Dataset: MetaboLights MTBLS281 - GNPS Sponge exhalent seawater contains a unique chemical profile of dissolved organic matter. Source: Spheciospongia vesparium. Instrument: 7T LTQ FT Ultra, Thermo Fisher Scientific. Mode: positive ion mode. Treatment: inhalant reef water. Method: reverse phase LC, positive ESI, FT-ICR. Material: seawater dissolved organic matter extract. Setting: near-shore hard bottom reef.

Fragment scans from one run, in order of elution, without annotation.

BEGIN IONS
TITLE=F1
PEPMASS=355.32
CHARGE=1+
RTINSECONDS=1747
128.995 3
295.216 7
296.245 5
313.145 100
314.153 55
331.008 25
331.984 16
337.093 3
END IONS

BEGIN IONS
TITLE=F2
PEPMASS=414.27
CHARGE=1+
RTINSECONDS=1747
160.885 12
189.086 14
225.980 10
300.201 11
301.126 85
302.133 57
344.281 9
352.200 10
353.219 11
354.097 14
355.155 16
356.266 9
368.213 12
369.205 23
370.271 24
371.275 58
372.194 17
372.978 9
378.305 9
386.058 13
396.157 100
397.102 44
END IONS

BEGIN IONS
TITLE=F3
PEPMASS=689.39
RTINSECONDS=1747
295.066 14
352.327 12
513.662 13
516.418 20
529.385 26
531.419 17
534.600 14
539.931 13
542.977 14
571.032 12
583.526 21
602.476 17
608.196 13
626.943 18
629.186 16
643.557 22
647.639 23
653.622 28
660.376 13
670.538 19
671.254 100
672.228 27
END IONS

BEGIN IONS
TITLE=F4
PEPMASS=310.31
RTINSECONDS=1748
163.171 5
191.123 6
198.144 5
226.216 11
238.117 12
241.082 5
242.090 6
250.190 12
251.155 9
252.188 8
264.202 16
265.044 12
266.146 22
267.082 20
268.058 19
269.047 12
274.044 8
278.184 7
282.064 24
283.106 6
292.145 99
293.191 100
END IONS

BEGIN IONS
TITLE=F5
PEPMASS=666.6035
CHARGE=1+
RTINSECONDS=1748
411.073 13
507.423 17
518.870 13
523.253 13
527.138 13
531.371 15
548.359 13
553.595 13
554.337 18
564.444 19
571.188 14
578.049 15
602.312 39
607.380 20
610.369 56
620.470 16
623.205 26
625.799 13
630.486 23
648.237 100
649.173 69
650.187 18
END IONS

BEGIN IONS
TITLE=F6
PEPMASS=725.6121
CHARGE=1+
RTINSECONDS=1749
382.400 5
387.321 5
421.103 5
431.015 100
448.975 13
471.952 5
473.236 6
485.381 4
549.292 5
588.830 4
596.388 6
597.167 5
661.294 4
663.474 8
667.401 5
681.446 15
683.092 7
689.098 7
696.304 4
697.252 5
707.211 26
707.783 5
END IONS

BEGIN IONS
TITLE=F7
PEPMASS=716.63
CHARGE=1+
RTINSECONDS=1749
288.311 18
333.200 15
360.411 16
362.966 20
373.249 15
417.184 15
471.349 24
475.264 22
500.866 16
519.342 18
521.052 17
573.315 30
575.627 67
636.215 23
654.130 18
672.394 18
680.212 16
681.010 18
689.194 16
697.073 16
698.230 100
699.149 42
END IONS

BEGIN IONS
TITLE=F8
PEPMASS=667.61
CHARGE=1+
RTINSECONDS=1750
355.369 16
377.143 14
414.230 16
429.323 14
465.338 16
507.145 15
517.038 19
521.361 17
597.314 25
598.889 28
603.038 22
606.493 17
607.311 17
609.496 20
620.659 19
623.372 23
624.382 36
625.422 15
626.457 34
631.104 34
649.423 100
650.223 45
END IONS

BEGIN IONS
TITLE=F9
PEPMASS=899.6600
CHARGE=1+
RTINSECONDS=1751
382.076 51
473.427 38
481.178 62
485.062 39
507.222 60
509.283 35
529.234 56
551.740 47
630.896 62
649.345 49
686.399 65
697.347 61
698.168 54
735.785 68
756.655 54
759.310 100
808.864 72
851.344 56
853.028 90
854.417 60
880.847 49
881.383 37
END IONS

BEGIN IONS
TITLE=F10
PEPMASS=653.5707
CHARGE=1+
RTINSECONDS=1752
201.084 31
218.938 21
257.036 18
301.219 21
327.388 17
333.053 35
355.160 30
371.302 18
383.287 100
389.315 24
401.216 27
493.184 21
507.115 36
509.225 29
579.360 18
594.203 18
609.085 22
610.438 18
617.046 27
635.082 66
635.604 39
636.370 27
END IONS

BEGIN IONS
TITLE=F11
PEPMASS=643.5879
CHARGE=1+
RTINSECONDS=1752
208.981 11
260.209 11
366.286 13
401.125 15
410.066 11
427.162 12
441.040 19
443.442 15
456.904 11
501.109 11
515.196 17
550.355 12
581.453 13
582.616 12
585.313 27
597.158 14
598.266 11
599.165 45
600.308 22
611.539 17
625.348 100
626.370 82
END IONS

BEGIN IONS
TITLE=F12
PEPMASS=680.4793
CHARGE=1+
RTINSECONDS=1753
276.971 29
327.155 22
336.196 25
371.192 27
386.316 25
391.197 35
402.388 20
455.224 22
491.126 28
535.138 52
553.314 29
599.403 24
607.346 30
622.638 24
623.260 34
634.164 22
635.075 36
636.398 49
637.330 48
662.161 49
662.670 100
663.332 62
END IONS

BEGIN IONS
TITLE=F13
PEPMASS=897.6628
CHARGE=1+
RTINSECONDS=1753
363.083 37
415.432 31
503.331 29
506.448 62
535.198 28
551.237 52
640.456 53
679.135 37
735.293 88
747.645 33
758.006 40
772.429 30
853.417 100
858.886 29
861.654 31
869.421 37
879.251 67
END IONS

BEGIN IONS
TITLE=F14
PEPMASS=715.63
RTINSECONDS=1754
272.912 31
306.249 45
347.276 29
365.124 45
423.310 32
426.275 28
443.200 32
453.315 36
477.382 39
513.297 31
539.211 28
587.225 43
595.533 31
603.073 36
651.379 45
654.466 65
657.369 53
671.372 86
678.843 49
679.962 36
697.286 91
698.371 100
END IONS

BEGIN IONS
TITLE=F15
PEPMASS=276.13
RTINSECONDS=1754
164.172 6
176.108 7
190.182 9
204.180 7
206.107 6
214.219 6
216.088 17
217.080 11
218.110 15
230.062 21
231.080 13
232.096 19
233.103 7
234.217 9
244.005 7
245.995 7
247.097 6
248.052 22
257.153 15
258.079 100
259.186 13
261.170 7
END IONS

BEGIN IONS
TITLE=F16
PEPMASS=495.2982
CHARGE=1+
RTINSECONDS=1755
299.125 9
349.247 9
359.161 9
360.163 8
361.902 10
380.027 12
427.269 17
433.153 9
434.345 9
435.139 14
436.989 30
439.058 29
449.072 34
451.112 44
451.662 16
452.291 19
459.170 12
460.359 12
467.311 25
477.199 100
478.092 32
495.294 73
END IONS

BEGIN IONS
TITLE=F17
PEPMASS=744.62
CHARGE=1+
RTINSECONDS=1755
270.243 15
392.740 18
407.989 23
451.940 30
455.243 24
459.462 17
475.099 24
490.289 29
507.349 21
518.517 16
519.240 23
575.301 31
607.784 16
617.323 28
632.092 20
656.207 20
675.852 18
701.350 19
705.683 16
726.063 75
726.567 100
727.556 43
END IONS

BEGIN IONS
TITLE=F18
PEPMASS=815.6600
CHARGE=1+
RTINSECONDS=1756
312.088 8
401.178 8
407.277 9
425.481 7
438.980 8
461.363 10
467.438 14
471.365 13
474.244 8
505.149 12
537.184 12
551.345 8
613.701 16
655.217 9
710.901 8
747.370 8
757.451 100
770.383 10
773.166 17
774.649 18
797.318 19
799.316 13
END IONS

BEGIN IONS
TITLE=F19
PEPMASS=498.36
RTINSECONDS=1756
325.295 4
368.179 4
398.164 4
411.214 4
426.427 6
438.358 100
439.274 5
440.230 6
452.375 5
453.069 8
453.972 4
454.517 7
455.294 12
456.410 5
457.190 7
462.241 10
463.149 6
469.304 4
470.283 9
471.401 8
480.209 60
481.035 26
END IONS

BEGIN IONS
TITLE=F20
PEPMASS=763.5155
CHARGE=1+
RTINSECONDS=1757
335.098 30
379.338 15
395.160 20
408.047 13
415.206 13
455.284 19
471.303 12
514.224 13
521.327 14
545.680 16
547.062 21
627.557 14
676.410 12
681.483 14
694.813 13
703.100 15
716.693 15
717.619 18
719.541 26
720.205 16
727.331 17
745.474 100
END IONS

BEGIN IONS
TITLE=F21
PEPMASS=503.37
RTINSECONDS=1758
248.776 10
316.699 10
329.268 13
357.239 15
358.034 11
375.322 19
409.247 13
431.087 15
435.001 15
441.139 31
443.250 26
444.283 13
445.181 20
449.014 12
459.232 56
460.294 11
471.280 11
475.108 32
476.367 17
485.212 100
486.272 40
487.156 94
END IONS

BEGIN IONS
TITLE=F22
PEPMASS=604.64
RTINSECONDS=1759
277.103 15
380.196 19
425.720 16
433.199 16
523.692 20
533.265 20
536.365 22
540.224 18
542.314 19
544.567 15
545.249 27
546.171 25
559.087 30
560.303 35
561.300 48
562.335 15
568.701 17
569.540 24
575.390 21
577.622 27
586.224 50
587.393 100
END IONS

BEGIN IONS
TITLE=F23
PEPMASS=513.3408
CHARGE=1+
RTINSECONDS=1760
329.305 13
365.397 10
368.206 12
381.003 9
386.118 12
389.137 13
430.087 13
447.103 15
453.257 9
454.031 10
455.420 14
456.355 12
468.040 19
469.227 18
470.125 58
471.284 100
472.481 10
474.153 16
486.271 21
487.211 25
496.155 82
497.137 69
END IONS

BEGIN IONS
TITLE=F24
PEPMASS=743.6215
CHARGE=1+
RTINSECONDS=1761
361.207 8
382.228 8
394.430 14
439.123 9
458.177 9
473.367 8
477.068 12
556.180 7
584.398 7
600.522 9
655.385 16
661.203 8
683.292 7
684.499 6
685.557 6
697.182 15
699.317 10
712.060 11
714.460 12
715.736 7
725.393 100
726.466 28
END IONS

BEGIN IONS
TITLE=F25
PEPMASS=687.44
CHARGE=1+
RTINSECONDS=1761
269.165 11
389.186 14
467.357 15
479.354 12
499.106 15
525.473 18
541.580 13
550.443 16
599.264 18
625.342 23
625.984 11
626.731 12
627.613 19
629.653 11
640.330 13
641.214 51
642.365 11
643.356 28
660.250 18
668.407 18
669.334 100
687.431 48
END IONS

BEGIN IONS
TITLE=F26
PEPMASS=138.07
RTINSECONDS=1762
56.022 33
69.061 5
82.078 7
96.004 27
96.880 100
107.899 11
109.050 6
109.864 60
111.110 25
119.975 25
120.953 50
122.116 5
END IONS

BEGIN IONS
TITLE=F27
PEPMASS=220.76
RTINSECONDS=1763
136.005 9
151.090 11
160.069 12
161.117 16
162.072 27
163.048 16
164.030 14
174.073 16
174.992 18
176.113 19
177.041 25
178.088 35
179.067 40
179.926 16
189.091 9
191.051 14
192.014 30
193.045 21
202.068 88
203.006 100
204.075 60
205.025 21
END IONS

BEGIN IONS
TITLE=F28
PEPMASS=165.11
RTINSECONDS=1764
56.985 3
59.967 2
82.871 27
107.873 4
108.970 2
110.144 2
122.038 10
122.972 31
123.939 100
136.970 15
138.002 3
147.075 18
147.967 64
END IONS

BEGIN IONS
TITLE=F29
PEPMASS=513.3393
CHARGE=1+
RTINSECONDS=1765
340.024 10
357.213 11
384.841 10
388.151 10
412.101 9
427.449 10
439.249 11
440.121 10
451.218 26
452.193 11
467.074 36
469.335 53
470.089 35
476.843 14
477.415 9
482.450 10
483.369 10
484.422 11
485.209 35
486.122 20
495.166 100
496.113 62
END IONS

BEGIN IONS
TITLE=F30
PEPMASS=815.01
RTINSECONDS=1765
328.184 22
361.265 13
413.053 22
425.262 19
438.149 18
452.384 15
455.012 19
500.583 18
506.316 13
507.497 19
518.658 22
561.447 12
657.351 14
674.191 27
677.509 12
682.268 15
684.236 44
754.610 47
756.633 18
770.419 14
771.489 19
796.473 100
END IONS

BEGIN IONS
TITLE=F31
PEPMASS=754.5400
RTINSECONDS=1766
254.863 5
387.115 2
406.289 3
445.415 2
455.398 3
514.229 3
549.405 5
571.473 29
579.240 2
586.418 3
604.180 2
627.409 4
640.575 2
666.345 2
686.271 4
695.415 100
696.202 3
708.256 4
710.088 10
711.458 5
736.350 11
737.300 8
END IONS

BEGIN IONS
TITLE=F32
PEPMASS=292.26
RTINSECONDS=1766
178.149 3
206.063 3
218.112 3
219.109 100
220.078 5
222.063 3
230.167 3
232.247 4
233.075 6
234.221 3
246.176 9
247.034 4
248.216 6
249.115 5
250.127 5
251.105 5
260.003 4
264.127 8
265.142 3
274.117 43
275.048 19
277.171 3
END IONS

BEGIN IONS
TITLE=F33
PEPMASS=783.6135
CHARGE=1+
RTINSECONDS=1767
288.018 13
363.362 19
384.303 12
393.175 12
395.422 14
401.377 20
427.325 14
431.379 19
441.141 18
476.180 12
530.980 14
639.244 22
653.649 17
655.783 14
656.486 11
725.078 12
736.694 23
737.483 34
739.418 27
747.039 40
753.071 11
765.392 100
END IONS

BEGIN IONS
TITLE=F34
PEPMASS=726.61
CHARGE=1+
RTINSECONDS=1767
374.139 10
431.112 48
432.042 100
434.057 10
445.204 9
446.311 17
450.272 41
462.348 11
471.797 11
474.410 13
475.305 9
588.091 10
645.487 9
666.753 8
679.858 18
680.863 11
682.440 11
683.195 16
691.089 22
708.115 24
708.635 13
709.218 27
END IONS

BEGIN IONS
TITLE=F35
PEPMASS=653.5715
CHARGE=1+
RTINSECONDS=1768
311.297 15
324.034 6
355.336 7
383.207 19
384.157 6
415.210 11
427.085 8
527.387 6
562.409 8
579.912 7
583.389 6
594.464 7
600.124 7
608.131 14
610.194 21
611.136 13
617.043 7
618.367 11
635.818 16
636.350 22
637.239 29
653.571 100
END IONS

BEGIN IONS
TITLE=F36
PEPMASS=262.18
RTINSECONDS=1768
138.051 5
162.132 7
164.031 4
177.034 4
188.188 5
190.035 9
202.163 10
203.172 6
204.191 8
206.045 5
216.119 14
217.002 9
218.118 11
219.091 10
220.110 15
226.088 5
230.079 7
233.124 4
234.236 16
244.075 100
245.039 28
247.075 6
END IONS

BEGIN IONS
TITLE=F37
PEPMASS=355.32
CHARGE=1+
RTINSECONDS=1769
110.979 3
129.058 2
227.000 3
267.172 3
282.210 3
284.090 2
295.097 7
296.145 10
297.202 3
309.064 5
310.130 4
311.196 8
312.151 5
313.190 90
314.158 100
320.228 2
327.218 5
328.105 8
331.011 13
332.035 38
337.216 23
338.213 15
END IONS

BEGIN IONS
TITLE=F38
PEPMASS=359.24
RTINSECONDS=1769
176.117 7
260.039 7
272.315 11
286.272 9
287.176 7
297.215 7
298.151 14
299.073 15
300.131 19
302.283 15
313.111 10
314.225 14
315.122 35
316.165 23
317.257 13
318.106 8
330.060 9
331.106 30
332.031 14
340.219 10
341.169 100
342.224 60
END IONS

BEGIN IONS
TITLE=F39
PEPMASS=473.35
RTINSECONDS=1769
344.789 5
358.808 6
361.299 5
384.088 5
385.236 5
387.072 7
404.991 8
411.224 8
413.260 88
414.351 6
417.118 10
427.223 11
429.261 20
430.113 5
431.207 100
432.113 5
441.213 5
445.094 4
446.199 8
454.534 15
455.205 50
456.216 28
END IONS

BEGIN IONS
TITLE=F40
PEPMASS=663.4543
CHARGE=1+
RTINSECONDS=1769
352.253 2
489.377 2
519.435 3
551.259 16
552.188 48
590.277 2
597.204 2
604.486 2
607.186 25
608.267 100
618.168 4
620.276 8
621.077 3
622.270 3
628.005 2
632.299 2
636.391 2
646.197 7
646.937 4
END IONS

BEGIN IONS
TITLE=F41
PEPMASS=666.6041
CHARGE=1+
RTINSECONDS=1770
220.215 24
332.810 26
373.323 22
393.397 21
442.980 23
448.800 34
491.093 23
519.201 28
521.556 50
566.023 31
568.291 27
579.120 33
591.149 28
602.391 40
603.532 23
606.272 28
610.352 34
623.301 35
625.371 25
630.088 47
648.093 55
649.387 100
END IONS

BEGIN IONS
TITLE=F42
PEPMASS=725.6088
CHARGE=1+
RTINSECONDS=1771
316.131 6
353.201 8
375.246 12
388.032 8
395.142 5
403.344 10
431.059 100
449.170 18
469.081 8
508.413 7
571.297 8
589.538 6
645.602 7
653.006 5
665.293 10
666.475 6
678.803 6
681.380 10
682.675 6
683.238 9
707.134 21
707.791 6
END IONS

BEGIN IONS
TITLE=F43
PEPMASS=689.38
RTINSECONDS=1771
300.192 15
358.923 13
383.085 15
393.385 18
395.291 14
441.387 15
489.231 14
518.064 13
547.265 14
548.932 14
602.385 34
621.447 27
627.161 14
642.784 16
643.285 13
644.627 61
645.352 40
646.247 16
653.335 44
670.648 20
671.291 100
672.173 45
END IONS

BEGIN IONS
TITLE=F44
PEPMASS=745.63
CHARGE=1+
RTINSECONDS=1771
359.253 10
370.391 10
384.303 18
416.988 34
419.157 14
451.106 10
510.168 14
543.159 12
599.211 19
601.702 11
613.714 11
676.973 16
681.594 13
685.594 10
686.740 15
692.128 10
699.037 15
701.243 12
702.326 30
707.373 12
727.405 100
728.339 19
END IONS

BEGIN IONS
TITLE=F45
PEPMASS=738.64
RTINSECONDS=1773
348.276 17
368.411 19
399.091 35
406.397 19
410.399 18
411.175 21
415.201 29
417.828 25
425.381 29
549.371 18
562.396 24
569.350 18
678.457 20
680.093 19
684.328 29
692.183 19
693.130 19
694.246 19
695.671 24
703.168 16
710.600 19
720.375 100
END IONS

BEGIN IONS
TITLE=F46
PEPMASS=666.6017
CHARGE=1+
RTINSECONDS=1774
277.165 36
319.015 53
332.194 30
409.165 40
417.138 27
433.217 26
438.250 29
445.348 36
521.372 27
539.391 34
563.233 28
579.833 27
585.644 27
596.177 31
605.271 27
607.466 40
621.236 32
622.548 45
623.365 83
624.281 86
649.140 100
650.355 93
END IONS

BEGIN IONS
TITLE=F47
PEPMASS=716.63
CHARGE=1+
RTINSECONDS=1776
270.956 22
311.288 21
371.433 20
386.137 35
411.195 42
416.183 38
461.369 20
475.109 22
539.936 32
575.394 100
580.982 20
600.616 21
621.395 26
628.359 25
644.315 27
670.072 27
672.332 38
672.995 32
673.679 42
687.071 44
698.333 62
699.119 70
END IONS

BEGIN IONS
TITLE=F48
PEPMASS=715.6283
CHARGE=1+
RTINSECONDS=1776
281.893 13
284.050 18
337.981 24
372.195 17
386.078 20
388.330 14
408.025 29
443.317 15
446.352 15
453.366 15
527.218 18
555.315 17
595.322 18
647.238 24
653.425 13
657.516 16
660.282 15
669.452 13
672.202 38
679.716 32
683.560 16
697.307 100
END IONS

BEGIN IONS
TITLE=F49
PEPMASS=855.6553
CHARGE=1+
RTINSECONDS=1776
307.235 12
331.318 15
445.468 15
453.502 14
504.178 15
520.957 19
555.138 16
557.219 11
600.406 16
629.841 13
649.415 14
653.668 16
686.403 14
709.854 13
719.246 12
753.501 40
767.369 12
776.761 22
792.978 13
808.993 16
823.187 30
837.320 100
END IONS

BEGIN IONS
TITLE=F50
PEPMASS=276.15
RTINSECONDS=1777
160.092 8
175.982 7
190.173 7
191.227 7
202.159 12
204.030 10
206.082 7
215.198 6
216.114 10
217.133 16
218.105 20
230.175 20
231.134 11
232.021 22
233.034 8
234.049 14
240.176 7
247.143 8
248.145 20
257.071 9
258.128 100
259.129 16
END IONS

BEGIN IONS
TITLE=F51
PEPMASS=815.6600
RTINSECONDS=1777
347.064 17
371.217 29
399.075 20
469.432 21
472.021 35
503.317 20
557.622 23
599.476 39
678.996 27
727.930 16
729.260 16
735.477 16
743.422 18
755.674 22
757.104 90
757.743 86
768.937 17
771.493 32
773.448 100
788.688 18
792.791 32
797.462 25
END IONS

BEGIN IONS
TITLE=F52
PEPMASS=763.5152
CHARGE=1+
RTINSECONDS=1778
365.184 32
397.164 23
399.134 30
426.047 17
427.145 18
429.459 17
484.067 17
501.387 23
542.697 22
616.677 16
633.955 18
635.284 48
677.681 25
695.509 39
705.431 16
715.490 18
718.208 18
719.508 58
727.136 29
735.476 20
745.311 100
746.159 27
END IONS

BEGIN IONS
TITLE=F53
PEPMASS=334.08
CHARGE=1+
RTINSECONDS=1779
178.081 8
230.128 8
233.215 7
246.112 9
249.089 8
262.131 12
270.313 8
272.287 9
274.178 9
275.209 8
288.125 22
289.152 26
290.274 18
291.130 14
291.965 11
302.243 10
305.076 12
306.184 20
315.171 47
316.240 100
317.175 19
318.286 9
END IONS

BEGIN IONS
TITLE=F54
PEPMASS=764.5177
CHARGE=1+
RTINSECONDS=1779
297.128 37
361.178 48
394.264 38
399.937 59
415.152 35
416.028 30
417.238 33
422.045 74
427.101 29
431.365 43
443.292 42
482.154 41
531.888 31
560.166 39
587.252 73
669.955 56
692.846 41
693.495 39
700.261 36
718.480 100
732.348 35
746.729 76
END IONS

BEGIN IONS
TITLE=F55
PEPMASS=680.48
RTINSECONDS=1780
314.151 24
327.354 22
334.205 21
428.790 31
462.278 19
496.977 43
505.348 20
513.177 21
533.553 19
567.072 20
608.281 22
617.115 19
635.834 45
637.045 42
638.570 24
641.562 25
644.004 19
645.577 23
649.196 19
661.253 26
662.140 100
663.283 56
END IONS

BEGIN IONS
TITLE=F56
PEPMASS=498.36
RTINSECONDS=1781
317.089 4
328.146 3
342.297 5
352.225 3
371.043 5
400.216 3
410.320 7
411.227 4
412.183 4
427.409 4
430.865 5
437.307 4
438.323 100
439.246 8
451.900 12
453.406 5
454.173 8
455.272 10
470.169 4
471.335 5
480.299 63
481.220 20
END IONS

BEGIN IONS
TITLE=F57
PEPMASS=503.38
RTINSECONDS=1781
193.047 19
341.292 10
343.060 13
375.175 11
393.191 8
416.328 23
428.954 15
434.959 18
437.090 11
441.947 12
457.066 19
459.265 38
460.240 16
461.345 11
471.267 12
474.341 14
475.270 10
476.298 8
485.190 100
486.052 35
487.297 99
489.426 8
END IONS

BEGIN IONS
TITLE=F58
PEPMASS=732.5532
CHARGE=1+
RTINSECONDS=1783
320.165 28
346.939 25
373.310 15
416.373 23
439.488 20
458.296 18
459.904 17
465.267 17
466.434 19
475.263 16
477.392 16
478.166 22
525.410 16
565.339 17
605.482 19
630.462 16
653.147 16
665.110 37
672.408 17
685.748 39
688.490 24
714.260 100
END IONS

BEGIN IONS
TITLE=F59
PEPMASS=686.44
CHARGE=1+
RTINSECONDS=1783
300.847 11
329.926 17
349.235 14
425.328 12
446.417 11
478.537 15
502.329 11
503.728 20
510.984 10
572.511 10
601.414 14
627.072 26
639.832 15
642.338 13
643.157 20
645.762 16
649.348 13
659.293 18
667.825 100
668.562 31
669.217 28
669.792 22
END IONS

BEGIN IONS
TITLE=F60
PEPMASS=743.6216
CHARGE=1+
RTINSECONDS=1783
269.081 7
370.976 7
393.057 13
425.152 7
427.333 6
432.248 8
465.864 7
489.553 15
536.146 7
549.665 6
572.167 6
577.896 5
664.445 9
675.054 6
683.143 20
697.432 14
699.269 9
700.501 8
701.239 6
725.331 100
726.151 15
727.372 7
END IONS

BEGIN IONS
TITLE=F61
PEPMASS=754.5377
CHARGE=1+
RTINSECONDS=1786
303.346 2
321.070 3
388.968 3
394.058 3
397.269 6
442.150 2
474.935 3
486.305 4
506.199 3
532.456 3
549.648 5
556.481 2
571.560 18
609.141 2
670.445 3
678.166 4
693.382 2
695.305 100
708.411 5
717.281 2
736.467 9
737.345 6
END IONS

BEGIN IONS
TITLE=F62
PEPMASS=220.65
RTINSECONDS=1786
147.998 9
149.089 9
149.951 11
150.941 9
160.023 15
160.937 13
162.047 22
163.146 14
164.134 18
175.074 11
176.070 17
177.049 26
178.012 37
178.990 26
190.059 12
191.144 11
192.062 36
193.170 18
202.120 98
203.044 100
204.104 72
205.099 15
END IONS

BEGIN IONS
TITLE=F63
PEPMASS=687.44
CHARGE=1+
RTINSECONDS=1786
368.385 13
379.325 16
421.387 15
422.270 26
447.502 13
477.347 24
485.333 20
541.360 18
568.915 26
585.072 16
601.276 26
601.964 14
607.146 13
619.158 33
627.989 37
642.401 16
650.094 16
659.210 33
668.642 24
669.320 100
670.327 46
687.449 27
END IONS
